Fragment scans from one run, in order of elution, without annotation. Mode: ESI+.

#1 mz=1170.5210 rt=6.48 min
325.1528 : 100%
163.0796 : 24%
487.2208 : 17%
326.1556 : 14%
145.0666 : 13%
289.1303 : 9%
488.2296 : 5%
271.1195 : 5%
127.0503 : 4%
445.1231 : 4%
243.1301 : 4%

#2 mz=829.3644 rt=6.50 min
163.0795 : 100%
145.0704 : 51%
325.1548 : 44%
326.1582 : 17%
155.0964 : 13%
127.0519 : 9%
151.0420 : 9%
180.1105 : 8%
327.1534 : 8%
162.0218 : 7%
461.0968 : 7%
208.1135 : 7%
479.2182 : 7%
212.1580 : 6%

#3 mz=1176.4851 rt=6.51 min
325.1479 : 100%
326.1516 : 46%
163.0809 : 45%
423.1316 : 20%
382.8708 : 15%
487.2473 : 15%
800.7999 : 15%
1013.4205 : 13%
164.0801 : 13%
588.6180 : 12%
334.1411 : 12%
487.2149 : 12%
367.1343 : 12%
643.4296 : 12%

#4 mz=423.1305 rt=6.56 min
98.9962 : 100%
145.0654 : 44%
97.0396 : 19%
127.0542 : 15%
339.1927 : 15%
164.1246 : 14%
155.1019 : 13%
230.1706 : 10%
128.0602 : 10%
225.0374 : 9%
181.0501 : 8%
96.0585 : 8%
388.2169 : 7%
141.0844 : 7%

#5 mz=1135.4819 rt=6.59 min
325.1533 : 100%
163.0790 : 44%
145.0661 : 24%
326.1534 : 12%
487.2274 : 11%
289.1249 : 5%
146.0729 : 4%
164.0817 : 3%

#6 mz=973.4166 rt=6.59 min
325.1520 : 100%
163.0795 : 74%
145.0691 : 48%
289.1273 : 14%
326.1638 : 11%
127.0499 : 9%
487.2287 : 6%
253.1003 : 5%
327.1521 : 4%
155.1001 : 4%
467.1157 : 4%

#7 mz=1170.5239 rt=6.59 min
325.1523 : 100%
163.0798 : 31%
487.2217 : 27%
145.0650 : 10%
326.1622 : 9%
488.2318 : 6%
289.1279 : 6%
127.0564 : 5%
164.0853 : 5%
649.3118 : 4%
146.0710 : 4%
452.2054 : 3%

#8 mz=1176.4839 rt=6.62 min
325.1566 : 100%
326.1578 : 35%
487.2367 : 21%
163.0812 : 13%
327.1608 : 13%
489.2222 : 12%
145.0777 : 11%
127.0540 : 11%
488.2220 : 10%
573.1981 : 10%
835.3162 : 9%
307.1180 : 9%
630.1666 : 9%
427.2629 : 8%

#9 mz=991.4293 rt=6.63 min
325.1543 : 100%
163.0792 : 59%
145.0655 : 35%
326.1555 : 22%
289.1365 : 18%
155.1049 : 10%
97.0434 : 8%
422.9693 : 8%
146.0655 : 7%
622.1250 : 7%
487.2445 : 7%
546.4283 : 7%
517.9827 : 7%
201.1185 : 7%

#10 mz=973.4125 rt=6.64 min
325.1511 : 100%
163.0794 : 89%
145.0668 : 83%
326.1558 : 21%
289.1281 : 13%
164.0835 : 9%
97.0399 : 9%
127.0536 : 7%
327.1554 : 6%
487.2252 : 6%
164.1080 : 5%
302.2315 : 4%
616.0109 : 4%
109.0406 : 4%

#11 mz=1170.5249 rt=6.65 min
325.1528 : 100%
163.0787 : 23%
145.0680 : 22%
487.2323 : 13%
326.1521 : 11%
289.1296 : 10%
649.3045 : 5%
488.2335 : 4%

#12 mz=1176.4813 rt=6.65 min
325.1497 : 100%
145.0664 : 34%
163.0771 : 32%
487.2278 : 29%
155.0989 : 26%
489.2332 : 20%
410.1689 : 20%
562.0512 : 20%
808.1943 : 19%
244.1306 : 18%
352.1501 : 18%
305.1260 : 17%
650.2988 : 17%
908.7738 : 16%

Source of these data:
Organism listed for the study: Colostethus panamansis
Instrument: maXis
Medium: R2A broth
Extract: ethyl acetate
Setting: dorsal skin
Title: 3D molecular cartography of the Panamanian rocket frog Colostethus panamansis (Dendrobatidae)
